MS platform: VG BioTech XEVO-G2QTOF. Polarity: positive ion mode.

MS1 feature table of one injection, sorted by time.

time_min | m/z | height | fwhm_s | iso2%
4.32 | 182.984 | 2.3e2 | 3 | -
4.32 | 163.038 | 2.1e2 | 4 | -
4.32 | 348.153 | 1.1e2 | 2 | -
4.32 | 141.958 | 1.6e2 | 2 | -
4.32 | 199.989 | 1.3e2 | 3 | -
4.32 | 309.112 | 1.2e2 | 2 | -
4.33 | 199.985 | 1.6e2 | 2 | -
4.33 | 610.303 | 1.5e2 | 1 | -
4.33 | 89.506 | 1.4e2 | 4 | -
4.33 | 963.286 | 1.2e2 | 3 | -
4.33 | 171.991 | 2.1e2 | 1 | -
4.33 | 401.161 | 1.8e2 | 1 | -
4.33 | 111.521 | 1.8e2 | 3 | -
4.33 | 147.931 | 1.4e2 | 13 | -
4.34 | 405.121 | 1.5e2 | 2 | -
4.34 | 596.160 | 1.1e2 | 2 | -
4.35 | 186.954 | 2.3e2 | 1 | -
4.35 | 254.157 | 3.2e2 | 2 | -
4.35 | 595.181 | 1.8e2 | 4 | -
4.35 | 130.049 | 1.7e2 | 6 | -
4.36 | 371.211 | 2.8e2 | 4 | -
4.36 | 130.007 | 1.4e2 | 2 | -
4.36 | 371.202 | 3.4e2 | 3 | -
4.36 | 585.228 | 2.2e2 | 4 | -
4.36 | 469.250 | 1.7e2 | 4 | -
4.36 | 255.154 | 1.3e2 | 2 | -
4.36 | 155.106 | 1.2e2 | 4 | -
4.37 | 137.095 | 3.1e2 | 4 | -
4.37 | 416.265 | 2.2e2 | 2 | -
4.37 | 585.236 | 1.9e2 | 4 | -
4.37 | 450.101 | 1.8e2 | 4 | -
4.37 | 567.221 | 1.4e2 | 4 | -
4.37 | 199.989 | 1.5e2 | 2 | -
4.38 | 89.505 | 1.5e2 | 4 | -
4.39 | 595.158 | 2.2e2 | 8 | -
4.39 | 409.173 | 2.2e2 | 4 | -
4.39 | 169.089 | 1.5e2 | 3 | -
4.41 | 202.949 | 1.6e2 | 5 | -
4.41 | 102.033 | 1.5e2 | 4 | -
4.41 | 184.983 | 1.4e2 | 4 | -
4.41 | 149.929 | 1.1e2 | 3 | -
4.41 | 154.989 | 2.1e2 | 4 | -
4.42 | 141.090 | 3.6e2 | 8 | -
4.42 | 213.186 | 1.5e2 | 3 | -
4.42 | 207.137 | 1.3e2 | 3 | -
4.42 | 159.962 | 1.6e2 | 4 | -
4.43 | 595.172 | 1.8e2 | 3 | -
4.43 | 141.958 | 1.5e2 | 5 | -
4.43 | 148.058 | 1.2e2 | 3 | -
4.43 | 163.042 | 1.6e2 | 1 | -
4.43 | 416.256 | 1.3e2 | 5 | -
4.43 | 796.389 | 1.3e2 | 1 | -
4.43 | 251.127 | 3.3e2 | 1 | -
4.43 | 186.960 | 2.7e2 | 2 | -
4.43 | 182.984 | 1.4e2 | 2 | -
4.43 | 188.957 | 1.2e2 | 1 | -
4.43 | 549.209 | 1.1e2 | 1 | -
4.44 | 169.977 | 3.2e2 | 3 | -
4.44 | 796.374 | 1.7e2 | 2 | -
4.44 | 549.150 | 1.4e2 | 1 | -
4.44 | 371.205 | 3.1e2 | 4 | -
4.44 | 153.126 | 1.8e2 | 1 | -
4.45 | 435.664 | 1.9e2 | 1 | -
4.45 | 163.040 | 1.8e2 | 2 | -
4.45 | 357.105 | 1.7e2 | 3 | -
4.45 | 851.299 | 1.9e2 | 3 | -
4.45 | 549.160 | 1.9e2 | 2 | -
4.45 | 933.270 | 1.8e2 | 2 | -
4.45 | 181.124 | 1.7e2 | 3 | -
4.45 | 130.050 | 1.3e2 | 2 | -
4.45 | 128.950 | 3.5e2 | 6 | -
4.46 | 426.157 | 1.9e2 | 2 | -
4.46 | 158.001 | 1.4e2 | 3 | -
4.46 | 267.160 | 1.2e2 | 1 | -
4.46 | 357.097 | 2.5e2 | 2 | -
4.46 | 210.158 | 2.0e2 | 2 | -
4.46 | 182.981 | 1.9e2 | 1 | -
4.47 | 139.986 | 1.1e2 | 3 | -
4.47 | 184.986 | 1.7e2 | 3 | -
4.47 | 592.281 | 1.2e2 | 2 | -
4.47 | 155.104 | 1.2e2 | 3 | -
4.48 | 137.094 | 2.3e2 | 1 | -
4.48 | 202.951 | 1.2e2 | 6 | -
4.48 | 149.042 | 2.2e2 | 2 | -
4.48 | 416.276 | 1.2e2 | 3 | -
4.49 | 409.160 | 2.8e2 | 2 | -
4.49 | 426.149 | 1.8e2 | 1 | -
4.49 | 416.269 | 1.8e2 | 1 | -
4.49 | 158.000 | 1.6e2 | 1 | -
4.49 | 199.990 | 1.1e2 | 2 | -
4.49 | 149.047 | 3.5e2 | 1 | -
4.49 | 137.097 | 3.4e2 | 1 | -
4.50 | 171.992 | 2.4e2 | 3 | -
4.50 | 739.332 | 1.7e2 | 1 | -
4.50 | 182.960 | 1.5e2 | 2 | -
4.50 | 195.141 | 1.4e2 | 1 | -
4.51 | 469.140 | 1.6e2 | 4 | -
4.51 | 411.161 | 1.8e2 | 2 | -
4.51 | 171.150 | 1.7e2 | 2 | -
4.51 | 233.113 | 1.9e2 | 3 | -
4.51 | 158.005 | 1.4e2 | 2 | -
4.53 | 251.129 | 2.5e2 | 5 | -
4.53 | 149.932 | 1.3e2 | 3 | -
4.53 | 109.100 | 2.6e2 | 2 | -
4.53 | 418.272 | 2.4e2 | 2 | -
4.54 | 212.183 | 1.9e2 | 2 | -
4.54 | 156.967 | 1.6e2 | 2 | -
4.54 | 112.013 | 1.5e2 | 3 | -
4.54 | 205.121 | 1.4e2 | 2 | -
4.54 | 739.355 | 2.9e2 | 4 | -
4.54 | 119.089 | 2.1e2 | 2 | -
4.54 | 186.961 | 1.7e2 | 5 | -
4.54 | 449.101 | 1.1e2 | 4 | -
4.55 | 155.105 | 1.7e2 | 3 | -
4.55 | 184.988 | 1.6e2 | 4 | -
4.56 | 405.131 | 2.4e2 | 3 | -
4.56 | 233.119 | 1.4e2 | 4 | -
4.56 | 163.038 | 1.3e2 | 9 | -
4.56 | 111.522 | 1.2e2 | 4 | -
4.56 | 186.956 | 3.5e2 | 7 | -
4.56 | 374.233 | 2.0e2 | 1 | -
4.56 | 109.102 | 1.4e2 | 5 | -
4.56 | 209.119 | 1.2e2 | 4 | -
4.57 | 130.968 | 2.9e2 | 5 | -
4.57 | 159.066 | 2.8e2 | 5 | -
4.57 | 195.139 | 2.4e2 | 4 | -
4.57 | 624.289 | 2.3e2 | 3 | -
4.57 | 739.328 | 1.3e2 | 2 | -
4.57 | 592.291 | 3.4e2 | 1 | -
4.57 | 191.142 | 2.5e2 | 1 | -
4.57 | 624.279 | 1.8e2 | 5 | -
4.57 | 171.147 | 2.4e2 | 1 | -
4.57 | 575.281 | 1.6e2 | 2 | -
4.57 | 153.122 | 1.4e2 | 1 | -
4.57 | 147.931 | 1.3e2 | 1 | -
4.58 | 576.296 | 2.3e2 | 3 | -
4.58 | 139.989 | 1.3e2 | 3 | -
4.58 | 128.951 | 3.3e2 | 9 | -
4.58 | 583.223 | 2.3e2 | 3 | -
4.58 | 199.990 | 2.0e2 | 3 | -
4.58 | 158.003 | 2.0e2 | 4 | -
4.60 | 102.033 | 1.9e2 | 3 | -
4.60 | 125.094 | 1.3e2 | 4 | -
4.61 | 236.143 | 2.2e2 | 4 | -
4.62 | 422.196 | 3.4e2 | 1 | -
4.62 | 169.085 | 2.5e2 | 2 | -
4.62 | 149.934 | 1.5e2 | 4 | -
4.62 | 286.636 | 2.0e2 | 3 | -
4.62 | 567.227 | 1.7e2 | 6 | -
4.62 | 169.089 | 1.5e2 | 5 | -
4.63 | 233.117 | 1.2e2 | 2 | -
4.64 | 197.122 | 1.3e2 | 3 | -
4.64 | 154.992 | 1.9e2 | 5 | -
4.64 | 592.277 | 1.2e2 | 1 | -
4.65 | 422.210 | 1.2e2 | 1 | -
4.65 | 119.084 | 1.8e2 | 2 | -
4.65 | 576.309 | 1.7e2 | 2 | -
4.65 | 169.976 | 3.1e2 | 1 | -
4.65 | 610.301 | 1.2e2 | 1 | -
4.66 | 594.314 | 3.1e2 | 2 | -
4.66 | 184.989 | 1.4e2 | 3 | -
4.66 | 609.313 | 1.4e2 | 2 | -
4.66 | 576.294 | 1.4e2 | 2 | -
4.66 | 125.094 | 1.4e2 | 2 | -
4.66 | 236.146 | 1.3e2 | 1 | -
4.66 | 398.181 | 1.9e2 | 2 | -
4.66 | 147.931 | 1.6e2 | 1 | -
4.66 | 148.058 | 1.4e2 | 1 | -
4.66 | 143.105 | 1.4e2 | 2 | -
4.66 | 202.950 | 1.2e2 | 2 | -
4.67 | 99.079 | 1.3e2 | 2 | -
4.67 | 308.091 | 1.5e2 | 1 | -
4.67 | 195.136 | 1.4e2 | 1 | -
4.68 | 435.157 | 3.0e2 | 1 | -
4.68 | 175.147 | 2.7e2 | 4 | -
4.68 | 153.128 | 2.0e2 | 4 | -
4.68 | 139.113 | 1.2e2 | 3 | -
4.68 | 171.993 | 1.9e2 | 3 | -
4.68 | 211.134 | 1.9e2 | 2 | -
4.68 | 163.040 | 1.4e2 | 1 | -
4.68 | 171.104 | 1.3e2 | 2 | -
4.68 | 253.144 | 3.1e2 | 2 | -
4.68 | 186.959 | 1.8e2 | 3 | -
4.68 | 141.959 | 1.5e2 | 3 | -
4.68 | 423.284 | 1.5e2 | 1 | -
4.69 | 111.521 | 1.6e2 | 2 | -
4.69 | 99.082 | 1.3e2 | 1 | -
4.69 | 191.140 | 1.3e2 | 2 | -
4.69 | 851.300 | 1.5e2 | 2 | -
4.69 | 737.345 | 1.5e2 | 1 | -
4.69 | 163.036 | 1.5e2 | 1 | -
4.70 | 407.252 | 2.9e2 | 1 | -
4.70 | 552.236 | 2.0e2 | 1 | -
4.70 | 181.122 | 1.6e2 | 3 | -
4.70 | 197.154 | 1.3e2 | 2 | -
4.70 | 253.140 | 1.3e2 | 2 | -
4.70 | 457.207 | 1.4e2 | 1 | -
4.70 | 199.990 | 1.2e2 | 1 | -
4.71 | 237.150 | 1.7e2 | 1 | -
4.71 | 193.122 | 1.4e2 | 2 | -
4.71 | 407.264 | 3.3e2 | 1 | -
4.71 | 163.043 | 2.7e2 | 1 | -
4.71 | 253.148 | 2.0e2 | 2 | -
4.71 | 569.229 | 1.2e2 | 1 | -
4.71 | 169.087 | 2.7e2 | 2 | -
4.71 | 435.163 | 2.5e2 | 2 | -
4.71 | 139.112 | 1.6e2 | 4 | -
4.71 | 202.952 | 1.3e2 | 3 | -
4.72 | 143.070 | 1.9e2 | 2 | -
4.72 | 409.169 | 1.6e2 | 3 | -
4.72 | 89.505 | 1.2e2 | 2 | -
4.72 | 190.958 | 1.9e2 | 1 | -
4.72 | 737.345 | 1.3e2 | 2 | -
4.72 | 426.151 | 1.2e2 | 2 | -
4.72 | 365.150 | 2.0e2 | 2 | -
4.72 | 552.222 | 1.3e2 | 1 | -
4.73 | 199.988 | 1.6e2 | 2 | -
4.73 | 163.040 | 1.5e2 | 1 | -
4.73 | 169.085 | 1.7e2 | 1 | -
4.73 | 435.264 | 1.4e2 | 1 | -
4.73 | 209.153 | 3.2e2 | 2 | -
4.73 | 175.149 | 2.1e2 | 3 | -
4.74 | 158.003 | 2.4e2 | 1 | -
4.74 | 133.101 | 2.3e2 | 2 | -
4.74 | 237.148 | 1.5e2 | 1 | -
4.74 | 192.147 | 1.4e2 | 1 | -
4.74 | 495.164 | 3.6e2 | 3 | -
4.74 | 89.507 | 1.8e2 | 1 | -
4.74 | 183.139 | 1.4e2 | 2 | -
4.74 | 197.115 | 1.1e2 | 2 | -
4.74 | 421.192 | 2.5e2 | 3 | -
4.74 | 182.985 | 1.8e2 | 6 | -
4.74 | 171.988 | 1.2e2 | 2 | -
4.74 | 533.227 | 2.3e2 | 2 | -
4.74 | 502.259 | 1.6e2 | 2 | -
4.74 | 308.090 | 1.5e2 | 2 | -
4.75 | 440.196 | 2.2e2 | 2 | -
4.75 | 552.233 | 1.2e2 | 2 | -
4.75 | 188.961 | 1.1e2 | 3 | -
4.76 | 128.951 | 2.9e2 | 1 | -
4.76 | 171.147 | 1.2e2 | 4 | -
4.76 | 502.267 | 2.0e2 | 3 | -
4.76 | 608.302 | 2.8e2 | 3 | -
4.76 | 154.989 | 2.1e2 | 6 | -
4.76 | 133.098 | 1.8e2 | 3 | -
4.77 | 648.201 | 1.3e2 | 4 | -
4.77 | 159.963 | 1.2e2 | 3 | -
4.77 | 155.107 | 1.6e2 | 6 | -
4.77 | 590.283 | 2.1e2 | 3 | -
4.80 | 123.078 | 1.8e2 | 3 | -
4.80 | 590.273 | 1.6e2 | 3 | -
4.80 | 148.060 | 1.5e2 | 4 | -
4.80 | 609.294 | 1.4e2 | 2 | -
4.80 | 453.269 | 3.1e2 | 4 | -
4.80 | 625.207 | 2.6e2 | 2 | -
4.80 | 489.279 | 1.7e2 | 2 | -
4.80 | 257.189 | 1.2e2 | 3 | -
4.80 | 721.338 | 2.3e2 | 1 | -
4.80 | 123.081 | 2.1e2 | 4 | -
4.80 | 197.116 | 2.0e2 | 4 | -
4.80 | 141.091 | 1.7e2 | 6 | -
4.81 | 489.290 | 2.0e2 | 3 | -
4.81 | 211.138 | 1.8e2 | 4 | -
4.81 | 453.279 | 1.2e2 | 3 | -
4.81 | 187.099 | 2.6e2 | 1 | -
4.81 | 608.268 | 1.4e2 | 2 | -
4.82 | 570.257 | 2.3e2 | 3 | -
4.82 | 149.931 | 1.2e2 | 4 | -
4.82 | 184.983 | 1.1e2 | 1 | -
4.82 | 624.282 | 3.6e2 | 2 | -
4.82 | 551.240 | 2.2e2 | 3 | -
4.82 | 607.286 | 1.7e2 | 2 | -
4.82 | 235.132 | 1.6e2 | 5 | -
4.82 | 215.131 | 1.2e2 | 2 | -
4.83 | 834.281 | 1.4e2 | 2 | -
4.83 | 459.306 | 1.2e2 | 4 | -
4.83 | 182.983 | 1.2e2 | 1 | -
4.84 | 327.229 | 1.4e2 | 1 | -
4.84 | 487.272 | 1.4e2 | 1 | -
4.84 | 495.167 | 1.3e2 | 3 | -
4.84 | 125.096 | 2.2e2 | 6 | -
4.84 | 245.117 | 2.1e2 | 4 | -
4.84 | 171.146 | 1.7e2 | 1 | -
4.84 | 186.955 | 2.7e2 | 5 | -
4.84 | 191.139 | 1.7e2 | 2 | -
4.84 | 158.001 | 1.6e2 | 4 | -
4.84 | 199.990 | 1.6e2 | 4 | -
4.84 | 207.154 | 2.5e2 | 4 | -
4.84 | 102.034 | 1.6e2 | 1 | -
4.85 | 604.356 | 1.3e2 | 1 | -
4.85 | 423.290 | 2.5e2 | 2 | -
4.85 | 209.152 | 1.4e2 | 6 | -
4.86 | 441.299 | 3.4e2 | 3 | -
4.86 | 109.099 | 2.0e2 | 2 | -
4.86 | 621.365 | 1.2e2 | 3 | -
4.86 | 457.211 | 2.8e2 | 4 | -
4.86 | 327.236 | 1.9e2 | 2 | -
4.86 | 423.196 | 1.4e2 | 3 | -
4.87 | 505.290 | 1.2e2 | 3 | -
4.88 | 135.118 | 3.4e2 | 3 | -
4.88 | 648.214 | 1.9e2 | 2 | -
4.88 | 481.197 | 1.6e2 | 3 | -
4.88 | 551.227 | 1.6e2 | 5 | -
4.88 | 182.988 | 1.4e2 | 4 | -
4.88 | 441.203 | 1.2e2 | 4 | -
4.90 | 535.234 | 1.6e2 | 2 | -
4.90 | 199.986 | 1.4e2 | 2 | -
4.91 | 99.080 | 2.5e2 | 1 | -
4.91 | 173.153 | 1.4e2 | 3 | -
4.91 | 89.505 | 1.5e2 | 5 | -
4.92 | 253.101 | 1.4e2 | 3 | -
4.92 | 811.344 | 1.3e2 | 3 | -
4.92 | 154.989 | 1.9e2 | 2 | -
4.92 | 155.103 | 1.1e2 | 5 | -
4.92 | 505.217 | 2.6e2 | 4 | -
4.92 | 459.320 | 1.5e2 | 2 | -
4.92 | 163.037 | 1.4e2 | 6 | -
4.92 | 547.197 | 1.3e2 | 1 | -
4.93 | 102.033 | 1.8e2 | 6 | -
4.93 | 153.129 | 1.7e2 | 4 | -
4.93 | 128.954 | 1.6e2 | 2 | -
4.93 | 592.291 | 1.6e2 | 2 | -
4.93 | 484.277 | 3.2e2 | 1 | -
4.93 | 345.246 | 2.3e2 | 3 | -
4.93 | 90.506 | 1.7e2 | 2 | -
4.93 | 328.239 | 1.2e2 | 1 | -
4.94 | 128.950 | 3.0e2 | 6 | -
4.94 | 171.995 | 1.8e2 | 1 | -
4.94 | 158.004 | 1.4e2 | 3 | -
4.94 | 195.139 | 1.3e2 | 1 | -
4.94 | 157.158 | 1.9e2 | 1 | -
4.94 | 128.946 | 1.7e2 | 5 | -
4.94 | 125.095 | 1.6e2 | 4 | -
4.94 | 309.218 | 1.6e2 | 1 | -
4.94 | 425.293 | 1.2e2 | 4 | -
4.94 | 186.956 | 2.7e2 | 4 | -
4.94 | 197.119 | 2.0e2 | 3 | -
4.94 | 139.987 | 1.8e2 | 4 | -
4.94 | 171.990 | 1.8e2 | 4 | -
4.94 | 636.302 | 1.7e2 | 5 | -
4.94 | 148.058 | 1.3e2 | 4 | -
4.94 | 379.165 | 1.6e2 | 4 | -
4.94 | 188.953 | 1.2e2 | 3 | -
4.94 | 209.151 | 1.2e2 | 3 | -
4.97 | 109.026 | 1.1e2 | 6 | -
4.98 | 309.212 | 2.3e2 | 3 | -
4.98 | 826.440 | 1.8e2 | 2 | -
4.98 | 205.068 | 1.8e2 | 5 | -
4.98 | 405.277 | 3.3e2 | 7 | -
4.98 | 881.407 | 1.8e2 | 1 | -
4.98 | 626.273 | 1.7e2 | 1 | -
4.98 | 387.664 | 1.6e2 | 3 | -
4.98 | 626.301 | 1.5e2 | 3 | -
4.98 | 158.001 | 1.3e2 | 4 | -
4.98 | 793.340 | 1.2e2 | 4 | -
4.98 | 881.380 | 1.2e2 | 2 | -
4.98 | 607.266 | 1.1e2 | 4 | -
4.98 | 346.242 | 1.1e2 | 4 | -
4.99 | 187.060 | 3.2e2 | 2 | -
4.99 | 459.312 | 2.9e2 | 3 | -
4.99 | 378.663 | 2.7e2 | 4 | -
4.99 | 309.224 | 2.0e2 | 6 | -
4.99 | 825.433 | 1.8e2 | 3 | -
4.99 | 345.301 | 1.4e2 | 4 | -
4.99 | 185.080 | 1.1e2 | 3 | -
4.99 | 839.355 | 2.0e2 | 3 | -
4.99 | 110.022 | 1.9e2 | 3 | -
4.99 | 453.257 | 1.9e2 | 2 | -
4.99 | 437.276 | 1.7e2 | 5 | -
4.99 | 123.081 | 1.5e2 | 6 | -
4.99 | 251.178 | 1.2e2 | 2 | -
4.99 | 181.121 | 1.2e2 | 3 | -
5.00 | 409.270 | 2.3e2 | 2 | -
5.00 | 171.994 | 1.6e2 | 2 | -
5.00 | 552.244 | 1.3e2 | 3 | -
5.01 | 424.290 | 1.9e2 | 5 | -
5.01 | 553.235 | 1.8e2 | 2 | -
5.01 | 155.108 | 2.1e2 | 6 | -
5.01 | 299.235 | 1.5e2 | 4 | -
5.02 | 554.245 | 1.7e2 | 2 | -
5.02 | 645.373 | 1.4e2 | 4 | -
5.02 | 365.137 | 3.2e2 | 1 | -
5.02 | 739.362 | 1.6e2 | 1 | -
5.03 | 182.984 | 2.2e2 | 2 | -
5.03 | 624.261 | 2.5e2 | 2 | -
5.03 | 536.227 | 1.9e2 | 3 | -
5.03 | 455.277 | 1.6e2 | 2 | -
5.04 | 608.290 | 2.5e2 | 2 | -
5.05 | 170.089 | 1.5e2 | 1 | -
5.05 | 665.315 | 1.4e2 | 2 | -
5.05 | 137.096 | 1.3e2 | 2 | -
5.05 | 148.061 | 1.7e2 | 2 | -
5.05 | 551.211 | 1.6e2 | 1 | -
5.05 | 459.323 | 1.2e2 | 2 | -
5.05 | 169.975 | 2.2e2 | 3 | -
5.05 | 197.120 | 1.6e2 | 1 | -
5.05 | 102.034 | 1.6e2 | 1 | -
5.05 | 647.293 | 1.5e2 | 3 | -
5.05 | 223.988 | 1.2e2 | 2 | -
5.05 | 111.519 | 1.1e2 | 2 | -
